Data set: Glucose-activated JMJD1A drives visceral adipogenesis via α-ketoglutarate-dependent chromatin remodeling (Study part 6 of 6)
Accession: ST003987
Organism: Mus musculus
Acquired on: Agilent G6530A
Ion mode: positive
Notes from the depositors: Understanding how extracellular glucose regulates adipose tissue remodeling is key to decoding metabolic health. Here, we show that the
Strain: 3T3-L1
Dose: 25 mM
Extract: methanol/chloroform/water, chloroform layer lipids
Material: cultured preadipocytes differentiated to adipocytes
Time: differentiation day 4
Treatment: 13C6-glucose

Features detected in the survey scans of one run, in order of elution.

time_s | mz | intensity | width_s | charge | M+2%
759 | 593.553 | 3.0e2 | 5 | 1 | -
759 | 308.293 | 3.0e2 | 9 | - | -
759 | 393.291 | 2.9e2 | 27 | - | -
759 | 466.495 | 2.7e2 | 4 | - | -
759 | 560.530 | 2.5e2 | 5 | - | -
760 | 1194.812 | 5.2e2 | 11 | 1 | -
760 | 174.129 | 5.0e2 | 23 | - | -
760 | 396.356 | 3.5e2 | 6 | - | -
760 | 311.311 | 3.1e2 | 8 | - | -
760 | 155.108 | 2.9e2 | 6 | - | -
760 | 282.276 | 2.6e2 | 11 | - | -
760 | 155.072 | 2.6e2 | 15 | - | -
760 | 203.126 | 2.5e2 | 5 | - | -
761 | 252.190 | 7.0e2 | 15 | - | -
761 | 401.290 | 4.2e2 | 33 | - | -
761 | 314.267 | 3.3e2 | 5 | - | -
761 | 127.085 | 3.0e2 | 7 | - | -
761 | 574.552 | 2.7e2 | 11 | - | -
761 | 618.567 | 3.3e2 | 20 | - | -
761 | 225.130 | 3.1e2 | 5 | - | -
763 | 311.257 | 4.8e2 | 13 | - | -
763 | 616.558 | 4.2e2 | 9 | - | -
763 | 125.069 | 2.7e2 | 13 | - | -
763 | 315.273 | 2.6e2 | 6 | - | -
763 | 209.201 | 3.4e2 | 53 | - | -
763 | 342.296 | 2.6e2 | 9 | - | -
764 | 704.555 | 4.1e2 | 11 | 1 | -
764 | 617.563 | 3.6e2 | 13 | - | -
764 | 428.379 | 3.3e2 | 27 | - | -
764 | 241.213 | 2.7e2 | 7 | - | -
765 | 188.130 | 4.4e2 | 13 | - | -
765 | 575.510 | 4.1e2 | 8 | 1 | -
765 | 281.213 | 3.3e2 | 11 | - | -
765 | 168.035 | 3.0e2 | 8 | - | -
765 | 619.566 | 3.5e2 | 13 | 1 | -
766 | 133.088 | 2.9e2 | 6 | - | -
766 | 107.070 | 2.6e2 | 7 | - | -
767 | 637.557 | 3.9e2 | 11 | 1 | -
767 | 127.110 | 3.3e2 | 5 | - | -
767 | 574.529 | 3.1e2 | 8 | - | -
767 | 227.200 | 2.7e2 | 7 | - | -
767 | 796.590 | 2.6e2 | 13 | - | -
767 | 129.054 | 2.5e2 | 9 | - | -
767 | 631.543 | 5.9e2 | 17 | 1 | -
767 | 639.563 | 3.7e2 | 7 | - | -
767 | 339.291 | 3.5e2 | 4 | - | -
768 | 572.522 | 5.5e2 | 11 | 1 | -
768 | 105.068 | 4.2e2 | 13 | - | -
768 | 746.575 | 3.2e2 | 13 | 1 | -
769 | 537.490 | 3.2e2 | 11 | - | -
769 | 269.216 | 4.6e2 | 11 | - | -
769 | 537.485 | 3.1e2 | 8 | 1 | -
770 | 633.548 | 4.7e2 | 19 | 1 | -
770 | 396.349 | 2.6e2 | 7 | - | -
771 | 798.629 | 5.3e2 | 20 | - | -
771 | 207.158 | 4.5e2 | 15 | - | -
771 | 172.147 | 6.8e2 | 15 | - | -
772 | 472.431 | 2.5e2 | 22 | - | -
773 | 252.187 | 8.6e2 | 37 | - | -
773 | 281.206 | 4.9e2 | 7 | - | -
773 | 168.119 | 2.5e2 | 9 | - | -
773 | 199.174 | 2.8e2 | 7 | - | -
774 | 790.640 | 8.4e2 | 15 | 1 | -
774 | 840.646 | 5.9e2 | 12 | 1 | 34
774 | 804.585 | 2.9e2 | 9 | 1 | -
774 | 822.609 | 2.6e2 | 8 | - | -
775 | 634.538 | 5.1e2 | 9 | - | -
775 | 874.647 | 3.1e2 | 5 | 1 | -
775 | 133.087 | 2.8e2 | 16 | - | -
776 | 185.116 | 2.8e2 | 12 | - | -
777 | 638.552 | 2.5e2 | 7 | - | -
779 | 799.632 | 2.6e2 | 4 | - | -
779 | 168.037 | 2.5e2 | 9 | - | -
779 | 248.164 | 4.3e2 | 24 | - | -
779 | 111.090 | 4.1e2 | 13 | - | -
779 | 579.517 | 2.6e2 | 11 | - | -
779 | 209.198 | 2.6e2 | 10 | - | -
779 | 801.660 | 2.5e2 | 14 | - | -
780 | 609.602 | 3.8e2 | 7 | - | -
780 | 835.660 | 2.5e2 | 10 | - | -
781 | 578.514 | 7.4e2 | 10 | - | -
781 | 1228.006 | 5.2e2 | 6 | 1 | 35
781 | 738.520 | 4.1e2 | 7 | - | -
781 | 736.526 | 3.5e2 | 9 | - | -
781 | 428.381 | 3.0e2 | 7 | - | -
781 | 607.390 | 2.8e2 | 7 | 1 | -
781 | 1325.887 | 2.5e2 | 5 | - | -
781 | 693.991 | 2.5e2 | 34 | - | -
782 | 707.488 | 9.2e2 | 7 | - | -
782 | 107.070 | 2.6e2 | 13 | - | -
783 | 195.125 | 9.7e2 | 8 | - | -
783 | 694.493 | 5.7e2 | 8 | 1 | -
783 | 541.503 | 3.9e2 | 5 | - | -
783 | 269.215 | 3.8e2 | 13 | - | -
783 | 733.573 | 5.3e2 | 9 | - | -
783 | 540.496 | 3.8e2 | 7 | - | -
783 | 177.114 | 2.9e2 | 7 | - | -
784 | 280.161 | 4.3e2 | 25 | - | -
784 | 752.551 | 3.6e2 | 13 | - | -
784 | 541.496 | 3.2e2 | 8 | - | -
785 | 625.542 | 3.3e2 | 4 | - | -
785 | 866.660 | 2.6e2 | 7 | 1 | -
785 | 600.547 | 7.4e2 | 7 | - | -
785 | 800.649 | 6.5e2 | 18 | 1 | -
785 | 329.159 | 5.8e2 | 31 | - | -
785 | 109.075 | 3.3e2 | 5 | - | -
785 | 149.062 | 3.0e2 | 6 | - | -
785 | 155.070 | 2.6e2 | 14 | - | -
785 | 542.502 | 2.5e2 | 7 | - | -
786 | 601.548 | 9.5e2 | 7 | - | -
786 | 603.555 | 6.6e2 | 7 | - | -
786 | 419.315 | 3.2e2 | 18 | - | -
786 | 1142.950 | 2.6e2 | 4 | 1 | -
787 | 605.561 | 5.5e2 | 6 | - | -
787 | 607.570 | 5.1e2 | 5 | 1 | -
787 | 604.559 | 4.9e2 | 5 | - | -
787 | 188.132 | 4.6e2 | 12 | - | -
787 | 606.563 | 4.5e2 | 5 | - | -
787 | 404.234 | 2.7e2 | 17 | - | -
787 | 660.555 | 6.8e2 | 8 | 1 | 25
787 | 819.654 | 3.5e2 | 5 | 1 | -
787 | 183.090 | 3.0e2 | 15 | - | -
787 | 241.214 | 3.0e2 | 22 | - | -
788 | 602.551 | 7.6e2 | 7 | - | -
788 | 822.638 | 3.0e2 | 9 | - | -
788 | 848.649 | 4.6e2 | 11 | 1 | -
788 | 623.555 | 4.5e2 | 7 | - | -
788 | 622.554 | 4.4e2 | 7 | - | -
788 | 311.314 | 3.8e2 | 5 | - | -
788 | 748.580 | 3.6e2 | 9 | - | -
788 | 301.216 | 2.7e2 | 11 | - | -
789 | 799.602 | 9.9e2 | 6 | - | -
789 | 618.539 | 6.7e2 | 6 | - | -
789 | 621.548 | 5.8e2 | 7 | - | -
789 | 620.547 | 5.0e2 | 6 | - | -
789 | 406.216 | 3.4e2 | 41 | - | -
789 | 783.604 | 2.7e2 | 9 | - | -
790 | 800.632 | 5.4e2 | 3 | - | -
790 | 786.603 | 3.7e2 | 34 | - | -
790 | 626.548 | 3.3e2 | 7 | - | -
790 | 734.572 | 2.9e2 | 9 | - | -
790 | 175.161 | 2.8e2 | 10 | - | -
790 | 249.205 | 2.8e2 | 12 | - | -
790 | 252.190 | 6.7e2 | 4 | - | -
790 | 789.634 | 4.7e2 | 5 | - | -
791 | 757.593 | 9.0e2 | 12 | - | -
791 | 524.546 | 4.9e2 | 10 | - | -
791 | 610.541 | 3.3e2 | 4 | - | -
791 | 253.211 | 2.9e2 | 17 | - | -
791 | 369.351 | 2.8e2 | 9 | - | -
792 | 482.519 | 1.1e3 | 11 | - | -
792 | 508.581 | 5.3e2 | 8 | - | -
792 | 297.243 | 3.3e2 | 36 | - | -
792 | 168.036 | 2.9e2 | 21 | - | -
792 | 114.092 | 2.8e2 | 25 | - | -
792 | 818.652 | 8.5e2 | 12 | 1 | -
792 | 525.563 | 5.7e2 | 4 | 1 | -
792 | 567.512 | 4.8e2 | 7 | - | -
792 | 255.232 | 3.6e2 | 93 | - | -
792 | 424.263 | 2.7e2 | 25 | - | -
793 | 564.507 | 7.3e2 | 5 | - | -
793 | 839.693 | 5.4e2 | 7 | 1 | -
793 | 566.514 | 5.2e2 | 7 | - | -
793 | 565.511 | 4.6e2 | 5 | - | -
793 | 768.582 | 4.1e2 | 15 | 1 | -
793 | 746.577 | 3.2e2 | 17 | - | -
793 | 625.561 | 3.2e2 | 5 | - | -
794 | 824.646 | 8.1e2 | 8 | 1 | -
794 | 311.311 | 4.2e2 | 40 | - | -
794 | 226.198 | 3.5e2 | 14 | - | -
794 | 437.345 | 2.9e2 | 13 | - | -
794 | 625.553 | 3.9e2 | 5 | - | -
794 | 365.356 | 3.6e2 | 4 | - | -
794 | 163.134 | 3.0e2 | 16 | - | -
794 | 631.569 | 3.0e2 | 5 | - | -
795 | 790.683 | 7.1e2 | 7 | 1 | -
795 | 758.591 | 5.7e2 | 14 | - | -
795 | 806.611 | 5.3e2 | 6 | - | -
795 | 604.590 | 3.4e2 | 6 | 1 | -
795 | 622.604 | 2.9e2 | 5 | - | -
795 | 371.313 | 2.7e2 | 19 | - | -
796 | 651.564 | 9.5e2 | 5 | 1 | -
796 | 129.101 | 8.0e2 | 30 | - | -
796 | 666.560 | 7.4e2 | 5 | 1 | 38
796 | 569.514 | 6.0e2 | 6 | 1 | -
796 | 665.543 | 5.5e2 | 5 | - | -
796 | 319.290 | 4.2e2 | 3 | - | -
796 | 207.161 | 3.6e2 | 13 | - | -
796 | 127.112 | 2.7e2 | 28 | - | -
796 | 826.663 | 9.1e2 | 9 | - | -
796 | 593.562 | 8.6e2 | 5 | - | -
796 | 174.126 | 8.1e2 | 21 | - | -
796 | 850.665 | 6.8e2 | 7 | 1 | -
796 | 284.294 | 6.2e2 | 53 | - | -
796 | 592.560 | 6.0e2 | 7 | - | -
796 | 654.570 | 4.3e2 | 6 | - | -
796 | 419.310 | 4.0e2 | 13 | - | -
796 | 318.289 | 4.0e2 | 4 | - | -
796 | 599.583 | 3.7e2 | 5 | - | -
797 | 760.590 | 7.3e2 | 6 | - | -
